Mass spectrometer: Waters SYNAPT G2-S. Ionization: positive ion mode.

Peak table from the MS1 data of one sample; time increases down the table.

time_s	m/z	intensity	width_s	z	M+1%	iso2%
377	447.296	1.9e2	17	-	-	-
379	239.144	4.2e2	24	-	-	-
381	356.070	2.8e2	24	-	-	-
381	950.311	2.4e2	22	-	-	-
384	389.252	3.0e2	28	-	-	-
384	517.256	2.6e2	35	-	-	-
384	876.293	2.4e2	24	-	-	-
384	169.092	2.1e2	9	-	-	-
386	363.309	3.2e2	15	-	-	-
386	430.443	2.5e2	13	-	-	-
386	330.316	2.1e2	15	-	-	-
388	246.233	2.6e2	26	-	-	-
388	59.053	1.2e2	20	-	-	-
390	388.398	4.3e2	22	-	-	-
390	617.063	2.1e2	17	-	-	-
390	260.239	1.6e2	22	-	-	-
392	542.577	3.3e2	17	-	-	-
392	947.322	3.0e2	29	-	-	-
394	124.079	4.2e2	30	-	-	-
394	693.202	4.1e2	28	-	-	-
394	551.636	3.5e2	16	-	-	-
394	256.960	3.0e2	15	-	-	-
397	144.920	4.3e2	64	-	-	-
397	346.312	4.0e2	13	-	-	-
397	365.158	3.6e2	121	-	-	-
397	58.057	2.5e2	26	-	-	-
399	219.182	3.4e2	28	-	-	-
399	768.266	2.6e2	17	-	-	-
399	502.385	1.9e2	28	-	-	-
403	321.131	3.9e2	19	-	-	-
403	393.211	3.8e2	64	-	-	-
403	453.214	3.3e2	48	-	-	-
403	91.046	2.1e2	13	-	-	-
405	1131.358	4.2e2	58	-	-	-
405	355.064	4.2e2	26	-	-	-
405	530.539	3.2e2	26	-	-	-
405	537.175	2.3e2	13	-	-	-
407	332.299	3.2e2	15	-	-	-
407	779.174	3.0e2	15	-	-	-
412	283.173	4.2e2	33	-	-	-
412	143.110	2.9e2	28	-	-	-
412	198.190	2.5e2	15	-	-	-
414	1128.357	4.5e2	30	-	-	-
414	165.095	4.3e2	32	-	-	-
414	335.341	4.3e2	34	-	-	-
414	349.183	4.2e2	37	-	-	-
414	1132.358	2.7e2	35	-	-	-
414	124.957	2.7e2	21	-	-	-
414	381.251	2.7e2	24	-	-	-
414	1068.358	2.4e2	18	-	-	-
414	270.100	2.0e2	20	-	-	-
416	402.412	4.6e2	51	-	-	-
416	324.252	2.6e2	30	-	-	-
418	724.240	3.0e2	26	-	-	-
421	773.260	4.1e2	30	-	-	-
421	738.261	3.4e2	30	-	-	-
421	128.946	3.1e2	73	-	-	-
421	996.328	3.0e2	32	-	-	-
423	551.644	3.5e2	17	-	-	-
423	409.187	2.4e2	13	-	-	-
423	522.608	2.4e2	18	-	-	-
425	125.100	3.9e2	43	-	-	-
425	332.305	3.2e2	26	-	-	-
425	1070.356	2.5e2	26	-	-	-
427	269.230	4.5e2	30	-	-	-
427	169.091	4.3e2	37	-	-	-
427	995.327	4.0e2	36	-	-	-
427	847.282	3.9e2	24	-	-	-
429	1059.339	3.6e2	18	-	-	-
431	460.484	4.6e2	20	-	-	-
431	151.080	4.5e2	62	-	-	-
431	242.229	4.0e2	41	-	-	-
431	376.359	3.8e2	16	-	-	-
431	244.129	3.3e2	28	-	-	-
431	772.261	2.0e2	13	-	-	-
434	818.383	4.4e2	66	-	-	-
434	260.240	4.1e2	32	-	-	-
434	846.278	4.0e2	30	-	-	-
434	763.238	4.0e2	35	-	-	-
434	711.228	3.9e2	20	-	-	-
434	259.278	3.8e2	90	-	-	-
434	366.410	3.6e2	41	-	-	-
434	731.154	3.4e2	28	-	-	-
434	98.088	3.1e2	45	-	-	-
434	240.982	2.6e2	15	-	-	-
434	158.989	2.4e2	32	-	-	-
436	927.215	4.3e2	22	-	-	-
436	262.978	3.9e2	54	-	-	-
436	169.126	2.0e2	22	-	-	-
438	413.269	4.4e2	24	-	-	-
438	213.235	2.9e2	13	-	-	-
438	437.237	2.7e2	15	-	-	-
440	332.309	4.1e2	24	-	-	-
440	430.092	3.2e2	13	-	-	-
440	219.181	2.9e2	26	-	-	-
440	330.314	2.8e2	23	-	-	-
440	537.179	2.6e2	22	-	-	-
440	193.128	2.5e2	33	-	-	-
442	501.287	3.7e2	32	-	-	-
442	228.263	3.5e2	30	-	-	-
442	399.253	3.5e2	28	-	-	-
442	515.242	3.4e2	26	-	-	-
442	236.160	2.6e2	15	-	-	-
442	1002.257	2.3e2	11	-	-	-
444	243.214	4.5e2	56	-	-	-
444	165.096	3.8e2	69	-	-	-
444	388.254	3.4e2	45	-	-	-
444	415.039	3.3e2	31	-	-	-
444	488.516	3.1e2	58	-	-	-
444	502.378	3.1e2	20	-	-	-
444	91.046	2.6e2	43	-	-	-
444	481.266	2.4e2	15	-	-	-
448	162.105	3.6e2	41	-	-	-
448	341.018	3.3e2	30	-	-	-
448	239.142	3.1e2	20	-	-	-
448	222.106	3.0e2	15	-	-	-
448	357.066	2.9e2	15	-	-	-
450	218.180	4.1e2	30	-	-	-
450	608.398	3.5e2	31	-	-	-
450	1130.378	3.1e2	15	-	-	-
450	124.079	2.9e2	31	-	-	-
450	569.342	2.6e2	16	-	-	-
450	934.321	2.2e2	10	-	-	-
452	320.294	4.4e2	10	-	-	-
452	738.258	4.3e2	10	-	-	-
452	476.313	4.0e2	73	-	-	-
452	173.122	2.6e2	13	-	-	-
452	335.337	2.5e2	26	-	-	-
452	144.095	2.3e2	39	-	-	-
454	860.299	3.8e2	13	-	-	-
454	564.370	3.5e2	19	-	-	-
454	240.220	3.2e2	47	-	-	-
454	166.082	2.0e2	13	-	-	-
455	429.094	2.9e2	19	-	-	-
455	221.078	2.7e2	19	-	-	-
455	363.308	2.6e2	48	-	-	-
455	202.211	2.1e2	22	-	-	-
455	408.365	2.0e2	32	-	-	-
455	207.026	1.8e2	22	-	-	-
457	612.194	4.0e2	37	-	-	-
457	216.220	2.8e2	58	-	-	-
457	711.223	2.6e2	17	-	-	-
457	346.346	2.0e2	33	-	-	-
461	394.442	2.4e2	24	-	-	-
461	634.465	2.4e2	18	-	-	-
461	253.188	2.0e2	15	-	-	-
461	332.838	1.8e2	18	-	-	-
463	368.425	3.7e2	54	-	-	-
463	274.256	2.8e2	26	-	-	-
463	332.306	2.7e2	26	-	-	-
465	1022.346	2.7e2	17	-	-	-
465	103.948	2.5e2	16	-	-	-
465	948.322	2.4e2	26	-	-	-
467	181.027	4.5e2	11	-	-	-
467	120.975	3.8e2	15	-	-	-
469	834.280	3.6e2	20	-	-	-
469	551.641	3.2e2	28	-	-	-
469	374.343	2.3e2	33	-	-	-
469	300.284	1.6e2	18	-	-	-
472	321.129	3.4e2	21	-	-	-
472	271.198	3.1e2	15	-	-	-
472	617.064	2.8e2	22	-	-	-
472	198.190	2.6e2	28	-	-	-
472	231.246	2.2e2	18	-	-	-
476	259.280	3.5e2	15	-	-	-
476	144.920	3.1e2	37	-	-	-
476	530.537	2.7e2	26	-	-	-
476	149.017	2.7e2	19	-	-	-
476	949.316	2.6e2	28	-	-	-
476	218.182	1.6e2	8	-	-	-
478	388.397	4.0e2	26	-	-	-
478	346.343	2.1e2	19	-	-	-
480	318.278	4.4e2	56	-	-	-
480	171.163	3.0e2	11	-	-	-
480	125.100	1.5e2	13	-	-	-
482	104.985	3.2e2	24	-	-	-
482	696.450	2.8e2	24	-	-	-
485	125.018	3.3e2	35	-	-	-
485	571.612	2.4e2	28	-	-	-
487	211.138	4.1e2	35	-	-	-
487	231.213	3.9e2	15	-	-	-
487	312.226	2.1e2	10	-	-	-
489	846.281	3.1e2	17	-	-	-
489	722.525	2.5e2	26	-	-	-
489	102.960	2.3e2	13	-	-	-
491	187.135	3.5e2	21	-	-	-
491	262.976	3.4e2	26	-	-	-
491	540.341	2.4e2	16	-	-	-
493	216.221	4.2e2	39	-	-	-
493	240.981	4.0e2	22	-	-	-
493	301.221	3.2e2	23	-	-	-
493	389.254	3.0e2	20	-	-	-
495	338.966	2.5e2	20	-	-	-
495	256.244	2.0e2	20	-	-	-
498	107.042	3.5e2	32	-	-	-
498	269.299	3.3e2	45	-	-	-
498	229.150	2.8e2	22	-	-	-
500	242.230	4.1e2	37	-	-	-
500	269.231	3.4e2	24	-	-	-
500	277.101	2.2e2	11	-	-	-
502	274.258	4.5e2	20	-	-	-
502	738.256	4.2e2	36	-	-	-
502	284.254	2.9e2	15	-	-	-
502	275.104	2.6e2	26	-	-	-
504	321.211	3.6e2	15	-	-	-
504	58.058	3.0e2	45	-	-	-
504	138.047	2.2e2	18	-	-	-
506	110.089	3.6e2	32	-	-	-
506	1128.361	3.4e2	36	-	-	-
506	169.127	2.9e2	39	-	-	-
508	768.269	4.0e2	55	-	-	-
508	325.214	3.6e2	26	-	-	-
508	93.037	3.3e2	28	-	-	-
508	715.180	3.0e2	26	-	-	-
508	198.193	2.8e2	11	-	-	-
508	214.205	2.5e2	24	-	-	-
508	696.458	2.2e2	13	-	-	-
508	228.264	1.8e2	15	-	-	-
511	173.124	3.7e2	36	-	-	-
511	1130.352	3.4e2	15	-	-	-
511	70.057	3.2e2	41	-	-	-
511	241.229	3.0e2	20	-	-	-
513	85.069	4.3e2	26	-	-	-
513	89.052	3.5e2	40	-	-	-
513	341.018	2.9e2	20	-	-	-
515	270.099	3.2e2	34	-	-	-
515	300.287	2.7e2	11	-	-	-
515	457.269	2.6e2	17	-	-	-
515	182.074	2.4e2	15	-	-	-
517	332.308	3.5e2	38	-	-	-
517	127.065	3.5e2	24	-	-	-
517	365.160	3.3e2	17	-	-	-
517	327.381	2.7e2	14	-	-	-
519	1058.331	4.3e2	69	-	-	-
519	501.284	3.3e2	15	-	-	-
519	415.039	3.2e2	64	-	-	-
519	306.308	3.2e2	17	-	-	-
519	351.177	3.0e2	15	-	-	-
519	266.135	2.6e2	24	-	-	-
519	154.116	1.9e2	38	-	-	-
519	118.058	1.8e2	28	-	-	-
522	632.325	4.4e2	41	-	-	-
522	1130.362	4.2e2	53	-	-	-
522	413.268	4.2e2	69	-	-	-
522	247.161	3.5e2	26	-	-	-
524	211.102	3.4e2	51	-	-	-
524	652.427	3.4e2	51	-	-	-
524	540.339	3.0e2	26	-	-	-
524	201.118	2.6e2	13	-	-	-
524	663.471	2.2e2	10	-	-	-
526	364.321	4.2e2	107	-	-	-
526	125.100	3.9e2	67	-	-	-
526	236.157	3.9e2	21	-	-	-
526	509.810	3.6e2	42	-	-	-
526	562.356	3.5e2	30	-	-	-
526	402.411	3.5e2	30	-	-	-
526	648.394	2.9e2	23	-	-	-
526	560.338	2.4e2	21	-	-	-
528	110.063	3.7e2	34	-	-	-
528	621.325	3.0e2	19	-	-	-
530	836.252	4.6e2	24	-	-	-
530	1129.358	3.1e2	24	-	-	-
532	100.104	4.1e2	141	-	-	-
532	590.439	3.6e2	44	-	-	-
532	804.427	2.2e2	20	-	-	-
536	487.799	3.0e2	34	-	-	-
538	197.122	3.7e2	34	-	-	-
538	459.287	3.5e2	13	-	-	-
538	366.410	2.7e2	22	-	-	-
539	911.286	4.4e2	88	-	-	-
539	252.119	3.3e2	32	-	-	-
539	275.104	2.3e2	13	-	-	-
541	299.160	4.6e2	34	-	-	-
541	210.105	3.8e2	18	-	-	-
541	215.251	3.2e2	20	-	-	-
541	243.213	3.1e2	17	-	-	-
541	119.080	3.0e2	20	-	-	-
541	234.144	2.3e2	22	-	-	-
543	356.070	3.9e2	53	-	-	-
543	837.260	3.7e2	43	-	-	-
543	553.839	3.4e2	17	-	-	-
545	516.249	4.4e2	13	-	-	-
545	399.253	4.0e2	90	-	-	-
545	332.358	3.8e2	20	-	-	-
545	159.107	3.7e2	73	-	-	-
545	132.069	3.6e2	64	-	-	-
545	611.187	3.5e2	16	-	-	-
545	346.314	3.3e2	18	-	-	-
549	288.248	4.5e2	28	-	-	-
549	1057.341	4.3e2	44	-	-	-
549	429.095	3.9e2	32	-	-	-
551	145.089	3.5e2	82	-	-	-
551	652.432	3.1e2	34	-	-	-
551	430.095	2.4e2	26	-	-	-
553	518.322	2.6e2	28	-	-	-
553	359.125	2.4e2	36	-	-	-
555	335.340	3.8e2	9	-	-	-
557	202.211	3.5e2	51	-	-	-
557	429.091	3.3e2	45	-	-	-
557	228.263	3.3e2	38	-	-	-
557	606.380	3.1e2	30	-	-	-
557	819.426	3.0e2	11	-	-	-
557	502.384	2.8e2	20	-	-	-
557	488.518	2.4e2	13	-	-	-
557	259.277	2.1e2	15	-	-	-
560	388.256	4.4e2	84	-	-	-
560	515.243	4.1e2	113	-	-	-
560	540.338	3.8e2	11	-	-	-
560	763.242	3.2e2	109	-	-	-
562	316.282	4.4e2	9	-	-	-
562	127.066	3.2e2	34	-	-	-
564	584.365	2.6e2	13	-	-	-
564	229.151	2.2e2	22	-	-	-
566	761.255	4.3e2	30	-	-	-
566	236.160	3.0e2	40	-	-	-
566	159.070	2.7e2	17	-	-	-
568	503.116	3.2e2	15	-	-	-
568	231.246	2.7e2	135	-	-	-
570	608.397	4.1e2	101	-	-	-
570	307.043	3.5e2	45	-	-	-
570	422.476	2.8e2	18	-	-	-
575	161.086	3.8e2	69	-	-	-
575	356.071	3.2e2	22	-	-	-
575	416.259	2.8e2	28	-	-	-
577	432.280	4.4e2	16	-	-	-
577	324.252	4.1e2	53	-	-	-
577	316.280	3.6e2	15	-	-	-
577	722.523	3.4e2	26	-	-	-
577	110.089	3.0e2	56	-	-	-
579	204.220	4.5e2	21	-	-	-
579	528.246	4.5e2	22	-	-	-
579	142.079	3.3e2	94	-	-	-
579	201.117	3.1e2	71	-	-	-
579	514.355	2.8e2	11	-	-	-
579	93.036	2.5e2	28	-	-	-
581	546.408	3.6e2	64	-	-	-
581	525.293	3.4e2	13	-	-	-
581	531.824	2.6e2	21	-	-	-
583	184.126	3.9e2	22	-	-	-
583	199.185	3.4e2	38	-	-	-
583	259.278	3.2e2	19	-	-	-
586	124.079	3.3e2	34	-	-	-
586	385.237	2.5e2	18	-	-	-
586	517.254	2.1e2	17	-	-	-
588	225.202	3.5e2	24	-	-	-
588	270.100	3.2e2	26	-	-	-
588	125.099	2.7e2	17	-	-	-
590	230.108	2.8e2	18	-	-	-
590	819.384	2.6e2	36	-	-	-
592	981.327	4.5e2	24	-	-	-
592	243.093	2.9e2	17	-	-	-
592	415.040	2.0e2	13	-	-	-
594	132.070	3.6e2	18	-	-	-
594	837.265	3.4e2	23	-	-	-
594	363.308	3.1e2	20	-	-	-
594	202.210	2.3e2	49	-	-	-
596	307.042	4.1e2	30	-	-	-
596	613.199	3.3e2	43	-	-	-
600	910.278	4.4e2	45	-	-	-
600	411.224	2.1e2	20	-	-	-
602	688.218	4.1e2	115	-	-	-
603	437.238	3.8e2	18	-	-	-
603	596.213	2.6e2	38	-	-	-
605	435.252	2.7e2	24	-	-	-
605	197.122	2.1e2	30	-	-	-
607	531.827	3.3e2	19	-	-	-
607	393.210	3.0e2	55	-	-	-
607	384.239	2.9e2	16	-	-	-
611	324.250	3.8e2	24	-	-	-
611	343.298	3.3e2	22	-	-	-
611	210.117	3.3e2	38	-	-	-
611	311.122	3.3e2	18	-	-	-
611	228.225	2.6e2	11	-	-	-
611	516.307	2.3e2	13	-	-	-
613	332.354	2.7e2	22	-	-	-
613	135.037	2.5e2	15	-	-	-
615	231.092	4.6e2	11	-	-	-
615	173.122	4.2e2	60	-	-	-
615	231.129	4.1e2	11	-	-	-
615	634.465	3.8e2	18	-	-	-
615	130.042	2.7e2	13	-	-	-
617	70.057	4.0e2	94	-	-	-
617	285.117	3.8e2	8	-	-	-
617	516.548	3.5e2	13	-	-	-
617	119.082	3.4e2	19	-	-	-
617	562.352	3.2e2	36	-	-	-
617	537.176	2.4e2	26	-	-	-
617	819.382	2.3e2	16	-	-	-
617	215.133	2.0e2	13	-	-	-
619	211.138	3.4e2	40	-	-	-
619	102.047	3.4e2	32	-	-	-
619	335.340	3.3e2	21	-	-	-
619	502.378	3.0e2	18	-	-	-
619	487.794	2.3e2	20	-	-	-
621	89.052	3.6e2	70	-	-	-
621	349.185	3.1e2	21	-	-	-
621	481.267	2.7e2	11	-	-	-
621	229.148	2.7e2	28	-	-	-
624	402.411	4.2e2	66	-	-	-
624	219.183	3.8e2	18	-	-	-
